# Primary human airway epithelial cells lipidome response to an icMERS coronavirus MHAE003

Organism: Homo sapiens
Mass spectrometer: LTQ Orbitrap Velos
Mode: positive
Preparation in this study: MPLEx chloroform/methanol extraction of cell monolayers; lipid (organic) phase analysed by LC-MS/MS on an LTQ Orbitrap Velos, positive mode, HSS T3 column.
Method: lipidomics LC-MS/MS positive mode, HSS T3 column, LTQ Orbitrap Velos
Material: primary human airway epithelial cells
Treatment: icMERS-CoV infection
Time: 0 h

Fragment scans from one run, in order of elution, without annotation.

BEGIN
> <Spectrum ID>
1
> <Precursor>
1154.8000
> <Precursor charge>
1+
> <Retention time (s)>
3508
# peak_mz,Relative intensity
361.313,14
499.475,28
552.532,26
667.075,16
667.897,31
668.868,100
710.788,27
771.811,12
794.949,18
830.161,20
830.991,15
992.136,24
993.090,28
1091.840,22
1094.165,16
1119.263,15
1136.209,32
1137.338,21
END

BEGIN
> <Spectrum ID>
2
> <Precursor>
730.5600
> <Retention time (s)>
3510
# peak_mz,Relative intensity
184.073,24
292.299,3
293.303,3
339.289,64
340.293,100
341.295,59
390.276,9
391.280,16
392.282,10
712.553,2
END

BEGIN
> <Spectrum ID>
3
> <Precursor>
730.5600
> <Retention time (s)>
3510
# peak_mz,Relative intensity
184.079,2
339.404,17
340.372,23
341.391,6
390.402,84
391.397,100
392.382,33
561.622,2
711.151,2
711.772,26
712.764,19
END

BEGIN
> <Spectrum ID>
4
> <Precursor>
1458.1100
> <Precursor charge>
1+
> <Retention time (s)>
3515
# peak_mz,Relative intensity
339.385,13
340.412,5
390.353,42
391.367,27
392.397,7
587.772,11
588.774,16
589.774,9
711.441,7
712.901,3
727.832,3
728.822,66
729.802,100
730.799,61
753.991,4
977.029,5
978.054,26
979.088,24
END

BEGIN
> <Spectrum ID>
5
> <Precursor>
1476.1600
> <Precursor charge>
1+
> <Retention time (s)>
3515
# peak_mz,Relative intensity
364.666,17
563.750,13
629.721,49
630.798,80
631.808,91
632.794,42
633.752,15
704.010,12
704.821,21
730.909,14
746.907,21
748.884,13
770.776,31
771.907,75
772.862,100
773.816,85
774.970,57
996.017,20
END

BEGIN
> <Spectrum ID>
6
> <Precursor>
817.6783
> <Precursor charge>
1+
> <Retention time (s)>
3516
# peak_mz,Relative intensity
184.168,100
184.942,7
631.828,6
632.829,64
800.056,14
END

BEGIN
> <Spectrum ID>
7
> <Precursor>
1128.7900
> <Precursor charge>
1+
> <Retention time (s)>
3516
# peak_mz,Relative intensity
525.853,57
526.792,84
542.519,62
552.247,61
586.972,72
623.773,51
640.883,41
642.905,95
682.745,36
768.878,64
805.078,50
966.263,39
968.061,98
1030.549,66
1050.892,42
1071.557,52
1097.211,68
1111.138,100
END

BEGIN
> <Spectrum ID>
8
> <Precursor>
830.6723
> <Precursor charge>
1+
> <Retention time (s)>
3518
# peak_mz,Relative intensity
184.187,7
447.709,3
466.689,3
492.508,3
541.696,3
575.853,2
645.754,29
687.671,2
688.561,4
689.820,100
690.696,2
729.775,2
767.751,2
770.976,3
771.731,4
772.882,13
780.896,2
812.896,7
END

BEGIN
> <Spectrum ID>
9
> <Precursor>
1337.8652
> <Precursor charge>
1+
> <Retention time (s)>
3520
# peak_mz,Relative intensity
437.853,9
487.521,8
566.836,32
646.871,23
648.943,11
716.625,13
760.892,8
770.980,53
772.389,25
773.027,100
887.545,9
894.890,10
971.665,10
1084.574,10
1141.073,9
1149.826,21
1238.421,23
1320.590,14
END

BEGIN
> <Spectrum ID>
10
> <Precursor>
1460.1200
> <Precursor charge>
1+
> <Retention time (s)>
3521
# peak_mz,Relative intensity
391.476,29
588.892,24
591.851,20
617.755,19
712.728,12
728.139,26
728.843,12
729.872,100
730.858,88
731.868,87
732.971,54
758.837,47
979.266,24
980.092,37
981.115,39
1172.826,21
1220.087,12
1319.909,19
END

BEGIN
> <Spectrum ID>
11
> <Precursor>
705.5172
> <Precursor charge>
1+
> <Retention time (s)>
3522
# peak_mz,Relative intensity
184.161,13
364.386,7
365.427,14
366.421,19
367.407,10
563.783,12
564.750,39
565.762,100
566.623,2
661.700,3
687.698,5
688.815,5
END

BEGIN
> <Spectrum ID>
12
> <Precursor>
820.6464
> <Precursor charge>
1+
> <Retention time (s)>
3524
# peak_mz,Relative intensity
104.107,10
125.000,3
184.073,100
185.077,4
255.231,41
283.263,63
311.294,42
679.560,2
820.638,5
END

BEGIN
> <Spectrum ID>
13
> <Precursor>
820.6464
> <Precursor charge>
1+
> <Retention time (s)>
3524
# peak_mz,Relative intensity
184.130,28
255.284,69
283.319,100
284.227,4
311.365,94
312.179,3
415.485,4
633.809,4
634.821,7
635.788,40
679.734,58
760.913,5
761.786,5
762.891,14
777.783,9
802.054,3
802.869,46
803.892,9
END

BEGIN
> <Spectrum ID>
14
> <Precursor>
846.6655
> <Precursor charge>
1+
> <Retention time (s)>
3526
# peak_mz,Relative intensity
95.085,2
104.107,33
184.073,100
260.104,3
262.119,2
283.264,5
309.280,5
661.604,10
846.657,18
END

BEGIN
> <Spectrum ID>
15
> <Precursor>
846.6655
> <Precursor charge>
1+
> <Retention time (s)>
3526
# peak_mz,Relative intensity
659.870,8
660.847,13
661.945,100
662.840,2
684.949,3
705.879,6
787.888,3
788.976,13
829.062,6
END

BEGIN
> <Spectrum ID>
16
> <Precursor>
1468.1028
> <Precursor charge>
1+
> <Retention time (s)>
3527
# peak_mz,Relative intensity
390.443,19
587.691,7
599.659,13
720.783,39
721.881,26
722.820,6
728.702,55
735.876,5
736.860,5
740.703,100
746.877,17
747.803,31
748.859,7
761.944,7
762.765,6
951.112,12
989.095,25
1408.393,5
END

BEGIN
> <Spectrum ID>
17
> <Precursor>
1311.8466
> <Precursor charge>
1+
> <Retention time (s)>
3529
# peak_mz,Relative intensity
497.433,10
548.742,5
568.709,6
622.817,4
725.499,6
740.786,4
744.905,16
746.902,100
773.249,7
788.934,6
896.132,7
917.886,5
971.786,7
1055.976,4
1191.158,5
1200.981,11
1251.072,7
1294.325,10
END

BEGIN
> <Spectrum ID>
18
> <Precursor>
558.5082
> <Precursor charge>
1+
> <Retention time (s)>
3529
# peak_mz,Relative intensity
285.317,53
286.007,3
440.706,5
441.718,8
522.492,2
523.632,100
524.564,3
539.669,9
540.659,25
541.576,63
542.441,3
END

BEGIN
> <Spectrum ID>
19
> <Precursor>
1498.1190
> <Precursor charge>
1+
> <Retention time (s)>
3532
# peak_mz,Relative intensity
390.413,6
587.815,3
629.746,100
630.463,5
655.775,31
702.793,4
728.702,33
729.330,4
735.832,3
770.768,83
771.509,2
796.826,30
1019.107,14
END

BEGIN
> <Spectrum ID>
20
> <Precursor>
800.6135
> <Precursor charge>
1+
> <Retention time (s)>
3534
# peak_mz,Relative intensity
184.120,100
184.811,17
615.827,2
657.898,5
658.776,3
659.906,18
741.183,4
741.788,23
742.746,3
757.746,7
782.901,9
END

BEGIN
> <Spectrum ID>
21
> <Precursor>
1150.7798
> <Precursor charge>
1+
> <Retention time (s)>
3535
# peak_mz,Relative intensity
247.111,21
479.988,18
490.000,23
576.726,19
640.062,16
646.954,40
664.888,100
673.193,19
732.135,14
763.135,19
777.025,16
827.374,18
938.815,18
942.392,16
943.693,14
974.063,30
989.070,23
1133.196,56
END

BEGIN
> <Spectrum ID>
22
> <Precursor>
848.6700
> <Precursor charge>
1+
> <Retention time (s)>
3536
# peak_mz,Relative intensity
184.115,100
185.171,7
246.117,5
262.211,9
309.361,9
566.410,7
635.308,5
661.810,6
662.890,9
663.819,28
665.771,13
763.824,8
767.001,4
788.773,13
789.797,45
790.878,49
830.949,51
831.943,8
END

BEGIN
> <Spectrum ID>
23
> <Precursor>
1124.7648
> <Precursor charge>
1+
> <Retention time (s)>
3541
# peak_mz,Relative intensity
440.501,27
468.370,45
477.305,32
483.505,59
521.429,34
538.634,100
562.761,63
604.541,26
679.960,26
686.951,99
724.779,48
849.857,54
941.629,32
953.234,44
989.067,74
1033.405,29
1092.964,57
1108.395,40
END

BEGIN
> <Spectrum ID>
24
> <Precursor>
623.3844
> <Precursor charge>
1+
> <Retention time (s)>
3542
# peak_mz,Relative intensity
399.136,9
455.198,46
511.261,100
567.323,13
END

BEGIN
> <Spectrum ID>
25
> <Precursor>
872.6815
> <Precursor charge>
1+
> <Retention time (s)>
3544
# peak_mz,Relative intensity
449.722,3
564.587,3
618.227,3
631.932,4
685.986,8
686.935,11
687.970,100
689.103,4
751.827,4
761.825,2
812.213,5
812.977,5
814.036,6
814.920,56
815.846,6
827.980,4
855.103,18
855.796,5
END

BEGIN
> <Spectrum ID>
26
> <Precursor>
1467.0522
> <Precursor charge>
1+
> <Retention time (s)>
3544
# peak_mz,Relative intensity
184.073,100
302.176,7
409.972,7
423.400,6
595.552,7
623.255,8
688.231,6
697.290,6
817.773,7
839.364,6
908.972,7
1157.731,8
1178.723,7
1247.310,10
1261.025,10
1268.693,16
1297.379,18
1299.099,18
END

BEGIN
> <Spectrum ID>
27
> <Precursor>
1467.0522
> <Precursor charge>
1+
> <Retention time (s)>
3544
# peak_mz,Relative intensity
410.890,10
678.711,19
708.877,9
720.949,78
721.866,38
722.637,19
734.913,33
744.841,9
746.984,100
747.929,22
826.815,8
907.204,12
930.041,16
1098.205,10
1104.518,9
1306.095,10
1383.141,10
1445.229,11
END

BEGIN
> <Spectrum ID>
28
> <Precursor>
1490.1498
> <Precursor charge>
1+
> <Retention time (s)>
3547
# peak_mz,Relative intensity
579.833,39
629.834,83
630.738,9
702.934,19
714.922,10
718.933,13
720.807,32
732.781,9
744.911,29
746.900,64
761.845,12
762.852,15
770.151,18
770.860,57
788.991,100
829.271,10
959.195,12
1301.682,11
END

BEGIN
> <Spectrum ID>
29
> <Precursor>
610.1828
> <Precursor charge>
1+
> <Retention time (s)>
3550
# peak_mz,Relative intensity
149.045,18
167.055,7
221.084,27
225.043,3
239.095,18
281.051,13
285.010,37
299.062,25
344.977,6
355.070,100
373.081,2
400.985,10
415.037,10
418.996,9
489.056,2
END

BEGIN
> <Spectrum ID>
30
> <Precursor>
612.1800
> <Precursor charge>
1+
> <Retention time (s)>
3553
# peak_mz,Relative intensity
149.045,24
221.084,29
223.081,12
239.095,17
241.091,8
281.051,10
283.048,9
285.009,28
286.010,12
287.007,20
299.061,19
301.059,17
355.070,65
356.070,42
357.067,100
402.983,11
417.034,11
420.994,9
END

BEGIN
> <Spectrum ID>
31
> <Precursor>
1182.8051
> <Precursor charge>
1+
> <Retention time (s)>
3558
# peak_mz,Relative intensity
317.205,11
454.454,14
574.683,24
596.789,14
622.650,21
696.959,100
713.725,12
813.021,22
813.706,15
815.077,12
859.178,41
872.782,17
875.255,19
918.938,13
973.914,10
1021.205,34
1165.271,87
1165.987,13
END

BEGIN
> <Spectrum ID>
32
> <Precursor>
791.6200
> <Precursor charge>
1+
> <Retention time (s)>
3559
# peak_mz,Relative intensity
125.000,3
184.073,100
185.077,32
186.078,24
187.081,2
END

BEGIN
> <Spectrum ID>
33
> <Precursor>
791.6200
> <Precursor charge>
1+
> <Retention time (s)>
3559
# peak_mz,Relative intensity
184.189,100
185.215,44
186.200,32
526.637,2
606.964,6
650.604,2
END

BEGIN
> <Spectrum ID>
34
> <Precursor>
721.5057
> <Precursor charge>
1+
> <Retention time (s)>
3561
# peak_mz,Relative intensity
184.173,100
186.235,2
339.730,2
364.782,2
439.512,2
579.035,3
579.907,8
580.797,62
581.844,51
607.767,2
663.622,52
664.302,3
664.958,3
665.700,3
676.851,3
703.959,8
705.631,11
END

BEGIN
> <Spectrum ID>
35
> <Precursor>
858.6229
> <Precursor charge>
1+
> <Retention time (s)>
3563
# peak_mz,Relative intensity
195.086,7
196.234,100
246.165,12
673.834,37
840.979,4
END

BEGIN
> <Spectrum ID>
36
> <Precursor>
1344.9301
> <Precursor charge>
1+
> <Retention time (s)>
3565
# peak_mz,Relative intensity
279.771,43
532.625,65
541.558,100
555.327,60
603.439,41
661.627,87
730.031,70
740.248,45
789.139,73
805.899,33
937.089,32
966.977,50
1104.326,41
1110.563,45
1258.581,35
1274.897,43
1291.695,60
1307.540,36
END

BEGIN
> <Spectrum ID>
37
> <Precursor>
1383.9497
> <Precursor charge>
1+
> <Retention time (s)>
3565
# peak_mz,Relative intensity
341.743,38
351.659,41
526.520,68
543.820,71
590.732,48
675.558,80
688.193,47
693.262,87
736.100,67
815.929,49
879.847,42
967.843,50
1016.657,58
1082.372,93
1101.553,82
1138.790,48
1312.221,100
1318.461,49
END

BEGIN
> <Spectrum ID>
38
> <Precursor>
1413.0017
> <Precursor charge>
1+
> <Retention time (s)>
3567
# peak_mz,Relative intensity
380.685,36
542.045,18
682.193,17
769.441,18
787.458,56
844.001,24
856.260,15
909.943,18
1012.156,15
1064.543,19
1124.107,23
1167.107,26
1195.663,21
1284.216,25
1346.896,20
1358.304,41
1360.729,48
1377.006,100
END

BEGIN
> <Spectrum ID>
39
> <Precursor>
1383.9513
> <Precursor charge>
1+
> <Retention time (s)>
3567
# peak_mz,Relative intensity
544.264,44
561.672,32
574.039,32
770.039,100
853.810,30
877.224,53
908.708,33
952.568,33
1051.477,43
1084.290,47
1116.046,41
1150.472,37
1170.776,35
1188.110,28
1226.366,44
1244.100,58
1289.336,33
1358.575,67
END

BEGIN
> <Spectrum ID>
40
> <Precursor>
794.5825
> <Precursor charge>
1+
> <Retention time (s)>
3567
# peak_mz,Relative intensity
184.206,15
553.470,4
568.712,4
607.786,4
611.799,5
652.334,11
652.992,4
653.881,73
663.576,14
664.744,24
671.082,5
692.840,9
726.731,8
734.786,6
735.782,100
736.905,9
751.075,12
751.790,52
END

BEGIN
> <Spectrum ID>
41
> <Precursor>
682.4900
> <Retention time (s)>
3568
# peak_mz,Relative intensity
265.938,4
344.175,5
346.221,6
365.756,7
409.464,9
464.695,4
499.590,9
528.765,5
563.576,4
580.780,7
583.660,4
595.369,4
597.765,5
625.603,6
626.741,12
664.089,23
664.868,56
665.670,100
END

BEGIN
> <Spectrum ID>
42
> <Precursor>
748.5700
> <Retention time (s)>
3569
# peak_mz,Relative intensity
184.146,4
605.812,11
606.818,13
607.774,100
608.443,5
END

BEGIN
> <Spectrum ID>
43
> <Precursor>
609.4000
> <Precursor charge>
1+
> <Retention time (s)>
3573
# peak_mz,Relative intensity
327.063,3
440.207,15
441.209,16
495.261,7
496.268,49
497.272,100
551.300,2
552.329,8
553.334,42
609.398,5
END

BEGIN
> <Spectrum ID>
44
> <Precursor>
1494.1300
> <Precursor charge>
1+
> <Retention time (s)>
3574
# peak_mz,Relative intensity
605.756,74
606.797,100
607.784,42
746.238,6
746.851,42
747.797,67
748.797,32
END

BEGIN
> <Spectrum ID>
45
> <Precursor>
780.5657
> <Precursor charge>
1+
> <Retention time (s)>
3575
# peak_mz,Relative intensity
197.185,6
390.480,56
418.458,29
621.832,5
639.021,5
639.836,100
641.351,5
647.763,4
656.930,6
663.599,19
664.823,8
665.719,7
721.801,12
722.795,9
736.003,6
736.901,5
762.944,26
763.894,7
END

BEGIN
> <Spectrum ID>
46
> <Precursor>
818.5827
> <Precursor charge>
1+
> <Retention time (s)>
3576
# peak_mz,Relative intensity
184.135,14
185.108,6
607.698,2
631.919,2
632.849,5
633.805,79
634.625,3
663.684,100
759.905,3
775.775,5
800.691,3
END

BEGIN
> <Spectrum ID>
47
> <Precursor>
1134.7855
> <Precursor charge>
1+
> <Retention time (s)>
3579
# peak_mz,Relative intensity
344.337,20
381.243,26
456.379,26
619.457,27
631.065,100
647.917,43
649.007,32
700.487,18
811.219,31
824.592,24
902.331,18
915.818,38
968.475,26
1029.927,22
1052.188,15
1094.905,18
1117.489,42
1123.826,38
END

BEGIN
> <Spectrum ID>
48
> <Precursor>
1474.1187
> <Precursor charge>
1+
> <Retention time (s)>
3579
# peak_mz,Relative intensity
364.450,3
390.410,3
392.426,3
587.894,5
605.739,100
606.866,3
631.836,3
728.755,33
746.743,63
969.063,6
995.252,4
997.067,7
END

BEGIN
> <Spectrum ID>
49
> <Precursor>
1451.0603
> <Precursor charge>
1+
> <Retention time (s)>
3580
# peak_mz,Relative intensity
340.670,44
563.694,49
564.875,34
605.809,35
606.836,41
607.804,96
703.919,46
704.903,84
746.973,84
747.904,48
748.995,77
930.136,30
972.053,33
1111.789,33
1192.639,38
1275.959,30
1291.297,42
1347.985,100
END

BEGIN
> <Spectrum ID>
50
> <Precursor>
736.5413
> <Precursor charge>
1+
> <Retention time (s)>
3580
# peak_mz,Relative intensity
166.091,3
167.006,3
184.073,71
185.077,15
186.076,6
227.200,4
228.203,3
266.284,74
292.300,100
320.331,3
326.062,3
327.071,4
440.183,3
495.264,4
496.249,6
551.322,7
607.379,6
662.164,3
END

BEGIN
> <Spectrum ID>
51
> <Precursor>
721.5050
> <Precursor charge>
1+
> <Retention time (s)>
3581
# peak_mz,Relative intensity
150.158,5
184.181,100
185.169,5
381.902,6
487.410,4
537.995,6
564.716,9
577.875,4
579.769,32
580.609,28
587.947,6
591.115,5
598.215,13
607.852,5
663.619,6
664.641,30
667.303,5
705.072,7
END

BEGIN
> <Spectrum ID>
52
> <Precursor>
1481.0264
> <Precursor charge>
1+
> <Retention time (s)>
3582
# peak_mz,Relative intensity
605.921,39
654.443,33
727.244,78
732.667,61
746.725,59
788.964,63
920.810,44
970.364,47
1016.492,100
1056.098,31
1106.985,39
1150.418,37
1367.477,86
1381.429,39
1418.559,43
1453.814,28
1463.299,60
1478.183,55
END

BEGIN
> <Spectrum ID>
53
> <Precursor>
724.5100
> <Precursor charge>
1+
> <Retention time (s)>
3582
# peak_mz,Relative intensity
386.395,7
390.347,10
561.656,12
599.742,6
600.745,11
601.755,9
605.944,7
663.714,49
664.710,72
665.656,100
667.658,5
668.836,14
679.891,8
681.675,97
706.056,8
706.828,18
707.721,15
715.483,7
END

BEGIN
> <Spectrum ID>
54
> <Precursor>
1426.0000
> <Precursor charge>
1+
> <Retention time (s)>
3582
# peak_mz,Relative intensity
440.660,46
457.784,31
677.589,49
680.759,58
914.999,27
974.213,42
976.025,44
987.959,29
1025.477,100
1047.698,29
1107.698,27
1152.645,44
1214.810,41
1255.304,28
1330.609,35
1390.585,35
1407.430,69
1418.740,28
END

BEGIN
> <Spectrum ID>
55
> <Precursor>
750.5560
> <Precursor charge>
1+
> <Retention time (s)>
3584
# peak_mz,Relative intensity
152.185,2
185.872,3
241.755,3
265.020,3
336.689,5
485.382,6
558.312,4
564.809,5
607.728,42
608.899,24
609.838,58
612.841,3
654.194,3
663.689,100
664.651,5
689.207,2
707.834,7
END

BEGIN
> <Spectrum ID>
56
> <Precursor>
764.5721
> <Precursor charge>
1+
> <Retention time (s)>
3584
# peak_mz,Relative intensity
184.178,92
185.110,15
186.237,10
335.846,4
579.868,17
584.737,46
586.752,8
602.750,16
607.594,9
608.614,7
609.457,4
617.532,3
618.622,3
623.943,5
663.569,25
664.742,35
665.770,100
701.180,4
END

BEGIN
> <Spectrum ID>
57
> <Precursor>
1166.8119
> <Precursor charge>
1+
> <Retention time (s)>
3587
# peak_mz,Relative intensity
319.359,14
604.687,29
680.958,100
728.801,18
774.021,19
786.726,21
804.210,17
842.823,69
916.996,18
928.956,41
949.973,17
981.426,31
1004.074,31
1005.043,31
1091.238,81
1107.749,24
1123.906,16
1149.495,74
END

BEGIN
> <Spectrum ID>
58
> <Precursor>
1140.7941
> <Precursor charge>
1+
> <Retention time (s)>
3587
# peak_mz,Relative intensity
234.213,13
423.359,17
636.076,11
654.957,61
674.500,19
689.712,11
703.223,15
817.050,24
849.967,20
872.960,15
979.144,100
979.752,21
983.243,13
1080.321,11
1081.365,35
1103.271,19
1108.953,43
1123.375,48
END

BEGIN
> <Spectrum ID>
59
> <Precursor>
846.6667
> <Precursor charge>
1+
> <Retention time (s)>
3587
# peak_mz,Relative intensity
507.813,2
591.824,3
659.797,5
660.940,12
661.842,100
662.864,4
663.698,3
788.870,25
829.117,4
END

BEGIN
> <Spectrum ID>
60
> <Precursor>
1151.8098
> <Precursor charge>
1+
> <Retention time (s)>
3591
# peak_mz,Relative intensity
242.744,19
505.766,37
524.356,26
550.383,94
558.332,40
665.940,40
667.004,100
720.864,20
798.531,30
819.058,43
835.865,17
839.034,22
840.873,20
844.151,30
991.077,23
1115.169,94
1127.312,26
1135.768,20
END

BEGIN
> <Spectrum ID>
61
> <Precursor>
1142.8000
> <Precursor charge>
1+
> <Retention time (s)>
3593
# peak_mz,Relative intensity
283.316,23
486.756,54
538.556,42
555.643,33
581.877,25
582.636,41
583.469,28
638.952,78
655.874,79
817.964,52
819.240,31
909.937,36
979.156,25
981.209,55
1098.588,36
1099.219,37
1111.331,25
1125.213,100
END

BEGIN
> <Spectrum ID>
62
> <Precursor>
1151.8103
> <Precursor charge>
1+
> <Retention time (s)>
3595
# peak_mz,Relative intensity
272.918,21
457.514,27
489.582,52
548.387,33
575.115,18
606.171,100
612.934,29
629.756,94
665.988,66
709.282,33
754.777,26
827.264,57
828.056,19
834.790,19
909.029,42
990.352,18
1094.495,40
1120.161,33
END

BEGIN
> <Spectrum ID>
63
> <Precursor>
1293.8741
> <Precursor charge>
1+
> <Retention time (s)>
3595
# peak_mz,Relative intensity
365.142,24
558.135,33
559.112,52
575.026,26
604.266,44
638.655,26
799.269,36
891.156,30
979.955,55
982.815,26
1003.434,97
1038.170,32
1204.732,34
1209.462,43
1219.900,40
1235.120,64
1244.005,26
1276.434,100
END

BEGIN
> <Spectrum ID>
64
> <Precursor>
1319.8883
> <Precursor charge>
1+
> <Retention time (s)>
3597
# peak_mz,Relative intensity
614.682,19
630.804,39
727.779,26
752.681,49
760.811,33
792.619,28
801.884,22
1027.144,35
1028.265,86
1029.122,100
1079.217,29
1117.140,33
1118.205,23
1119.146,20
1179.604,17
1226.640,22
1261.289,16
1302.364,18
END

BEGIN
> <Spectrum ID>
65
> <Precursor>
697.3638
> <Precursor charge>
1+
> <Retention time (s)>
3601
# peak_mz,Relative intensity
324.360,3
340.165,29
679.110,14
680.471,100
END

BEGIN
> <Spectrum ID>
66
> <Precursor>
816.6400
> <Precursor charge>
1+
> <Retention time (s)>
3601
# peak_mz,Relative intensity
184.201,100
185.213,27
186.227,8
631.804,17
END

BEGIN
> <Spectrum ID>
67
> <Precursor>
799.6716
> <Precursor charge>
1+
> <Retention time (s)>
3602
# peak_mz,Relative intensity
184.192,100
185.221,4
658.849,19
781.902,24
END

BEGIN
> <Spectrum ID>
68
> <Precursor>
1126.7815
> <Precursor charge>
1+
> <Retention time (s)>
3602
# peak_mz,Relative intensity
325.848,31
508.012,22
524.524,100
539.427,29
542.626,31
545.661,37
550.470,32
561.904,39
566.877,48
615.597,21
622.815,73
636.943,32
638.015,21
862.958,22
989.383,38
1030.425,28
1091.016,21
1109.228,73
END

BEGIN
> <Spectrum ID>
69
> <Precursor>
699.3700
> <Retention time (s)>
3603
# peak_mz,Relative intensity
305.381,11
340.131,15
341.227,9
342.197,18
680.964,14
681.684,53
682.535,100
683.183,4
END

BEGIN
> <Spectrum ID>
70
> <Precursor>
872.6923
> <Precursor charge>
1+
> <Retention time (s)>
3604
# peak_mz,Relative intensity
686.553,3
687.871,100
688.806,3
813.742,2
814.934,14
END

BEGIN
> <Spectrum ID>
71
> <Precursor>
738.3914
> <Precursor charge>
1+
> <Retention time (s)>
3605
# peak_mz,Relative intensity
400.411,8
414.445,4
482.822,3
540.659,3
558.781,4
565.808,3
575.726,3
583.832,3
597.774,5
663.617,23
664.508,4
678.570,3
679.585,3
694.796,10
695.763,100
696.636,3
719.805,4
720.870,12
END

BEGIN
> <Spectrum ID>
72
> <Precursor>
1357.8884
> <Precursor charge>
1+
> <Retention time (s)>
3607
# peak_mz,Relative intensity
411.723,25
469.315,23
631.923,30
749.002,39
788.929,100
789.849,70
993.515,53
1067.243,65
1074.089,23
1084.161,23
1155.390,49
1196.343,22
1235.992,45
1298.732,28
1312.644,22
1314.368,23
1322.237,40
1341.817,37
END

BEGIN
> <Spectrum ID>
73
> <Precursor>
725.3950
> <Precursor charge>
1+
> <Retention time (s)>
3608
# peak_mz,Relative intensity
337.388,6
363.398,30
364.376,100
365.376,2
388.449,5
390.375,30
392.452,7
585.791,3
608.812,15
609.859,5
627.720,8
628.810,3
669.750,4
681.734,2
682.752,6
683.808,3
707.867,6
708.773,24
END

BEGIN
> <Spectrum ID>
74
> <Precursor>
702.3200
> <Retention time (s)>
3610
# peak_mz,Relative intensity
339.404,26
363.792,2
364.420,100
365.283,3
392.455,5
684.767,18
END
